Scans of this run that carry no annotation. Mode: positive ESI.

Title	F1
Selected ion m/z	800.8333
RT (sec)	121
mz | Relative intensity
:--- | :---
280.098 | 100
345.077 | 11
363.087 | 5
410.157 | 9
540.213 | 24
605.190 | 4

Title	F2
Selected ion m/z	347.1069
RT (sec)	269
mz | Relative intensity
:--- | :---
139.085 | 18
199.025 | 6
227.020 | 5
261.008 | 15
347.107 | 100

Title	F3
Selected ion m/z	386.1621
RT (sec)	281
mz | Relative intensity
:--- | :---
70.066 | 4
120.081 | 9
264.102 | 100
283.075 | 20

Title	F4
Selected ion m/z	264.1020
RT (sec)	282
mz | Relative intensity
:--- | :---
120.081 | 16
134.046 | 24
165.024 | 10
182.050 | 96
264.102 | 100

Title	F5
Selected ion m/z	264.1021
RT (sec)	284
mz | Relative intensity
:--- | :---
70.066 | 5
134.046 | 19
160.053 | 6
182.049 | 100
264.102 | 44

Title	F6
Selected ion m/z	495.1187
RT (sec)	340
mz | Relative intensity
:--- | :---
110.071 | 10
199.024 | 31
211.996 | 14
227.019 | 24
235.119 | 100
261.007 | 33
495.118 | 29

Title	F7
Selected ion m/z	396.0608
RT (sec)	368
mz | Relative intensity
:--- | :---
119.035 | 1
136.062 | 100
199.025 | 19
211.996 | 10
227.019 | 10
261.007 | 41

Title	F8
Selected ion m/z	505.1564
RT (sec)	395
mz | Relative intensity
:--- | :---
123.066 | 10
139.021 | 2
167.016 | 3
181.032 | 7
182.037 | 1
215.019 | 13
230.116 | 3
245.103 | 3
258.111 | 2
261.098 | 4
275.114 | 3
291.145 | 100
292.148 | 15
505.156 | 6

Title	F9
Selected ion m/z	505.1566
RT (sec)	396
mz | Relative intensity
:--- | :---
123.066 | 10
139.021 | 2
167.016 | 2
181.032 | 8
182.037 | 2
215.019 | 13
230.116 | 3
245.103 | 3
258.111 | 2
261.098 | 4
275.113 | 3
291.145 | 100
292.148 | 15
505.156 | 6

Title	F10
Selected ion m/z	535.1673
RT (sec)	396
mz | Relative intensity
:--- | :---
123.066 | 6
155.052 | 3
183.047 | 32
197.026 | 3
211.043 | 5
230.006 | 5
245.030 | 42
246.034 | 5
275.113 | 2
291.145 | 100
535.167 | 16

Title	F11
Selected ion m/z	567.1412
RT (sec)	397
mz | Relative intensity
:--- | :---
120.081 | 8
243.968 | 30
258.992 | 9
261.979 | 4
277.003 | 47
291.145 | 100
567.140 | 54

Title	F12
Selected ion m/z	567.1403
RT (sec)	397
mz | Relative intensity
:--- | :---
120.081 | 8
243.968 | 39
258.992 | 9
261.979 | 5
277.003 | 57
291.145 | 100
567.139 | 53

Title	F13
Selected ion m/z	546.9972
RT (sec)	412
mz | Relative intensity
:--- | :---
123.066 | 5
184.996 | 5
199.025 | 14
227.020 | 13
231.991 | 27
261.007 | 20
274.002 | 100
291.145 | 50

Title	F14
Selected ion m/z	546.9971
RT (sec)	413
mz | Relative intensity
:--- | :---
123.067 | 10
199.024 | 31
227.019 | 24
274.002 | 71
291.145 | 100
441.110 | 5

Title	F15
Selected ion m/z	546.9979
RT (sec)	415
mz | Relative intensity
:--- | :---
199.025 | 29
227.020 | 25
231.993 | 5
245.986 | 11
261.007 | 34
274.003 | 100
291.145 | 96

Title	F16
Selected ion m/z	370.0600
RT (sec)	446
mz | Relative intensity
:--- | :---
171.031 | 4
199.025 | 30
227.020 | 20
261.007 | 100

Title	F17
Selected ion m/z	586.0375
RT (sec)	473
mz | Relative intensity
:--- | :---
245.037 | 11
247.055 | 5
262.039 | 7
265.009 | 15
280.032 | 57
292.032 | 100
310.043 | 25

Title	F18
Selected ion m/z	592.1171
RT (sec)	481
mz | Relative intensity
:--- | :---
123.067 | 6
224.019 | 3
235.013 | 6
239.998 | 2
252.969 | 5
254.984 | 4
267.992 | 29
286.956 | 100
288.953 | 14
291.145 | 53
301.979 | 27
303.146 | 12
315.145 | 12
592.117 | 72

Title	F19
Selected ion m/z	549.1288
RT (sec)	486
mz | Relative intensity
:--- | :---
181.085 | 2
203.001 | 2
230.996 | 12
261.008 | 2
291.145 | 5
341.124 | 3
359.135 | 3
399.148 | 1
413.128 | 2
427.142 | 3
441.105 | 4
455.135 | 4
469.099 | 7
473.078 | 6
483.112 | 2
487.108 | 5
501.071 | 14
515.086 | 3
517.069 | 2
531.117 | 13
547.112 | 7
549.128 | 100

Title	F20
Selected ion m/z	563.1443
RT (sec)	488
mz | Relative intensity
:--- | :---
148.052 | 1
181.086 | 73
182.089 | 8
201.078 | 2
232.097 | 15
300.029 | 15
315.037 | 3
332.993 | 5
348.017 | 4
363.040 | 82
364.042 | 16
487.092 | 1
499.107 | 1
501.071 | 2
503.086 | 1
517.103 | 3
531.119 | 14
533.103 | 4
547.115 | 1
563.144 | 100

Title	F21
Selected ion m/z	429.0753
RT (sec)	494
mz | Relative intensity
:--- | :---
123.117 | 5
169.076 | 100
199.025 | 41
211.996 | 24
227.019 | 24
245.984 | 16
261.007 | 67
427.280 | 18
429.075 | 32

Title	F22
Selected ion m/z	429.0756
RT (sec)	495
mz | Relative intensity
:--- | :---
123.027 | 3
169.076 | 100
184.002 | 2
199.025 | 45
211.996 | 24
227.019 | 27
230.960 | 2
245.984 | 17
261.007 | 59
427.281 | 7
429.075 | 23

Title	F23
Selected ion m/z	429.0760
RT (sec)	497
mz | Relative intensity
:--- | :---
123.026 | 3
138.050 | 1
169.076 | 100
184.001 | 2
199.025 | 45
211.996 | 25
227.019 | 27
230.959 | 2
245.984 | 17
261.007 | 57
429.075 | 24

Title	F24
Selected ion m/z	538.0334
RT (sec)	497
mz | Relative intensity
:--- | :---
199.025 | 34
211.996 | 14
227.019 | 23
261.007 | 100
538.032 | 16

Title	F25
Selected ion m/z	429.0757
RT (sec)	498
mz | Relative intensity
:--- | :---
123.027 | 3
138.050 | 1
169.076 | 100
199.025 | 37
211.996 | 23
227.020 | 22
245.984 | 16
261.007 | 62
429.077 | 28

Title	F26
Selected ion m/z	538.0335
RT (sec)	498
mz | Relative intensity
:--- | :---
199.024 | 31
211.996 | 11
227.020 | 28
261.007 | 100
538.033 | 17

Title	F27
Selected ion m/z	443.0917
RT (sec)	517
mz | Relative intensity
:--- | :---
123.027 | 3
138.050 | 2
171.031 | 5
183.092 | 100
184.096 | 12
199.025 | 44
211.997 | 24
227.020 | 28
230.961 | 2
245.984 | 17
261.007 | 65
443.091 | 12

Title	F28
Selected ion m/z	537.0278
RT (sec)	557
mz | Relative intensity
:--- | :---
221.051 | 4
240.016 | 100
254.031 | 16
282.025 | 7
495.017 | 47
537.029 | 25

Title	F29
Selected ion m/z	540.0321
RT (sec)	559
mz | Relative intensity
:--- | :---
240.017 | 3
265.009 | 14
280.032 | 100
540.032 | 26

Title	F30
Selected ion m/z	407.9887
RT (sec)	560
mz | Relative intensity
:--- | :---
106.999 | 80
255.992 | 48
257.987 | 5
267.992 | 13
283.987 | 20
299.965 | 57
301.997 | 22
327.960 | 19
345.969 | 23
360.993 | 100

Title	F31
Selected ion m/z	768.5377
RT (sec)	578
mz | Relative intensity
:--- | :---
376.260 | 35
393.286 | 14
395.233 | 7
398.241 | 100
404.238 | 4
582.857 | 6

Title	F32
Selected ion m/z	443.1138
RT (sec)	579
mz | Relative intensity
:--- | :---
111.056 | 4
199.025 | 36
227.019 | 24
261.008 | 100

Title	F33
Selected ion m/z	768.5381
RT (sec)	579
mz | Relative intensity
:--- | :---
376.259 | 35
393.285 | 13
398.241 | 100
404.238 | 2
582.857 | 3

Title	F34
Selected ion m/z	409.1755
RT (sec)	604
mz | Relative intensity
:--- | :---
106.999 | 86
108.994 | 8
208.996 | 4
222.005 | 16
255.992 | 33
266.985 | 5
282.007 | 14
299.965 | 19
313.981 | 17
327.960 | 7
359.986 | 38
409.174 | 100

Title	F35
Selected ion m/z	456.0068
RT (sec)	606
mz | Relative intensity
:--- | :---
149.048 | 4
273.924 | 4
374.016 | 11
376.030 | 6
393.988 | 13
406.995 | 6
408.003 | 10
425.960 | 15
437.996 | 4
456.007 | 100

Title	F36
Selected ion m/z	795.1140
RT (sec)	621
mz | Relative intensity
:--- | :---
256.975 | 2
276.948 | 100
278.944 | 14
291.146 | 4
394.954 | 2
410.986 | 4
504.974 | 5
795.111 | 27

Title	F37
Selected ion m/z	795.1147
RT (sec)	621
mz | Relative intensity
:--- | :---
229.035 | 2
256.977 | 3
276.948 | 100
278.945 | 13
291.145 | 4
394.955 | 2
410.985 | 4
504.974 | 4
795.112 | 20

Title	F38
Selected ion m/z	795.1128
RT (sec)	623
mz | Relative intensity
:--- | :---
256.976 | 3
276.948 | 100
278.945 | 13
291.145 | 4
394.955 | 2
504.975 | 5
795.112 | 26

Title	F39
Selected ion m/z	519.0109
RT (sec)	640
mz | Relative intensity
:--- | :---
199.026 | 27
211.997 | 12
227.020 | 19
261.008 | 100
378.006 | 3
409.977 | 9
471.007 | 11

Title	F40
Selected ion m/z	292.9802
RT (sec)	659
mz | Relative intensity
:--- | :---
197.129 | 13
199.025 | 4
211.145 | 26
261.008 | 100
292.980 | 13

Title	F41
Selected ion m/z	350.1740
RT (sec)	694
mz | Relative intensity
:--- | :---
81.070 | 4
124.113 | 44
136.053 | 100
138.050 | 23
289.979 | 9
350.173 | 37

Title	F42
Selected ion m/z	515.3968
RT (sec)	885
mz | Relative intensity
:--- | :---
71.086 | 3
95.086 | 6
112.028 | 30
131.002 | 15
231.143 | 45
240.149 | 6
295.194 | 21
313.205 | 14
331.215 | 7
350.257 | 100
387.242 | 18
515.394 | 40

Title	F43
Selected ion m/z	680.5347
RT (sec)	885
mz | Relative intensity
:--- | :---
115.087 | 1
231.143 | 9
240.148 | 1
313.274 | 1
350.257 | 53
351.761 | 1
353.266 | 100
359.264 | 2
387.241 | 2
515.394 | 25

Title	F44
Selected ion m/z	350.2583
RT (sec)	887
mz | Relative intensity
:--- | :---
71.086 | 4
112.028 | 12
131.002 | 37
231.144 | 13
295.194 | 29
313.206 | 20
331.218 | 15
350.257 | 100

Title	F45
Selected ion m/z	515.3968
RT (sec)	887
mz | Relative intensity
:--- | :---
71.086 | 4
85.101 | 6
112.028 | 25
121.034 | 2
131.002 | 12
231.143 | 43
240.148 | 8
295.195 | 20
313.205 | 14
350.258 | 100
359.261 | 3
387.242 | 19
515.395 | 35

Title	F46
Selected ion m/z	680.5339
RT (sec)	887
mz | Relative intensity
:--- | :---
231.143 | 9
240.149 | 1
350.258 | 55
353.266 | 100
359.264 | 1
387.243 | 2
515.396 | 24

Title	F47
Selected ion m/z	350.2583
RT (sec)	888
mz | Relative intensity
:--- | :---
95.085 | 6
112.028 | 30
131.002 | 57
231.143 | 12
295.194 | 40
313.205 | 24
350.257 | 100

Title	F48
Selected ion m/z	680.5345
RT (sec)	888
mz | Relative intensity
:--- | :---
115.087 | 1
231.143 | 9
240.147 | 1
350.258 | 52
353.266 | 100
359.264 | 2
387.243 | 2
515.395 | 22

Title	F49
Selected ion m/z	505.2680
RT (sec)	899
mz | Relative intensity
:--- | :---
81.070 | 3
124.112 | 25
136.052 | 100
138.050 | 17
218.131 | 3
505.266 | 33

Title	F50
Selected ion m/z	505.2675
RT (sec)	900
mz | Relative intensity
:--- | :---
81.070 | 2
124.113 | 25
136.053 | 100
138.050 | 16
162.068 | 3
218.131 | 4
505.267 | 31

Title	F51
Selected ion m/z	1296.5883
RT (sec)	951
mz | Relative intensity
:--- | :---
637.306 | 7
659.287 | 100
660.291 | 36
975.449 | 4
977.434 | 13
1293.080 | 12
1294.091 | 9
1294.587 | 8
1296.588 | 42

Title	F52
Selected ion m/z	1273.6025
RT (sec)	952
mz | Relative intensity
:--- | :---
581.242 | 14
637.305 | 100
638.309 | 34
1273.603 | 37

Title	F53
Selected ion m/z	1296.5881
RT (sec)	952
mz | Relative intensity
:--- | :---
637.304 | 7
659.286 | 100
660.291 | 39
974.933 | 4
977.936 | 14
1293.078 | 15
1294.084 | 11
1294.583 | 10
1295.078 | 2
1296.587 | 42

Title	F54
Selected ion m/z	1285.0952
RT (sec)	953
mz | Relative intensity
:--- | :---
581.242 | 11
637.306 | 100
659.287 | 65
966.445 | 10
1273.604 | 41
1285.095 | 25

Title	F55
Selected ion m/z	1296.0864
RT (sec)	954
mz | Relative intensity
:--- | :---
637.304 | 9
659.287 | 100
660.290 | 38
677.299 | 2
975.448 | 4
977.937 | 15
1293.587 | 13
1294.097 | 6

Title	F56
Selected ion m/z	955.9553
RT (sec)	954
mz | Relative intensity
:--- | :---
525.182 | 3
581.243 | 31
637.304 | 100

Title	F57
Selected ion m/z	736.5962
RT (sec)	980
mz | Relative intensity
:--- | :---
245.158 | 3
378.289 | 33
381.298 | 100
557.443 | 16

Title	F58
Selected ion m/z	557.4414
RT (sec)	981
mz | Relative intensity
:--- | :---
83.086 | 5
95.085 | 8
112.028 | 35
245.158 | 88
323.225 | 24
378.288 | 100
415.272 | 24
557.440 | 96

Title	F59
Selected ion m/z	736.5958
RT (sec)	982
mz | Relative intensity
:--- | :---
245.158 | 3
378.289 | 33
381.297 | 100
557.442 | 17

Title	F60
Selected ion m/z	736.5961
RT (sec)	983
mz | Relative intensity
:--- | :---
245.158 | 4
378.288 | 35
381.296 | 100
557.440 | 16

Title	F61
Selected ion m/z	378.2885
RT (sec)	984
mz | Relative intensity
:--- | :---
81.070 | 8
131.002 | 55
323.226 | 34
341.237 | 29
378.289 | 100

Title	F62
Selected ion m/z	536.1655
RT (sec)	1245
mz | Relative intensity
:--- | :---
147.066 | 52
149.045 | 39
207.033 | 9
221.084 | 14
225.043 | 9
239.096 | 6
281.051 | 100
299.061 | 67
326.966 | 16
344.976 | 11
359.029 | 4
415.036 | 8
503.106 | 25
519.139 | 14
536.165 | 16

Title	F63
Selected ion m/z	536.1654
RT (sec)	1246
mz | Relative intensity
:--- | :---
73.047 | 32
147.066 | 53
149.045 | 40
207.033 | 9
221.085 | 14
223.065 | 6
225.043 | 9
239.095 | 6
265.020 | 6
281.051 | 100
299.062 | 65
326.965 | 18
341.018 | 7
344.977 | 11
359.029 | 5
415.037 | 10
503.106 | 24
519.138 | 14
536.164 | 13

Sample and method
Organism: Burkholderia cenocepacia
Instrument: impact II
Study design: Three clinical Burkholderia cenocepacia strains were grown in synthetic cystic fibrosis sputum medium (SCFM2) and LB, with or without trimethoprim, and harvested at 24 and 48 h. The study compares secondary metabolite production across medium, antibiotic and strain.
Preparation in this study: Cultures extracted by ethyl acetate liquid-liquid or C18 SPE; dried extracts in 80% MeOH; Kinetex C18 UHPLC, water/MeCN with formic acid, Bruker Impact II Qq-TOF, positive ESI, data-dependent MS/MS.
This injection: strain: J2315; time: 24 h; extract: ethyl acetate liquid-liquid; medium: LB; dose: 30 uM
Dataset: Burkholderia trimethoprim SCFM2vsLB
Accession: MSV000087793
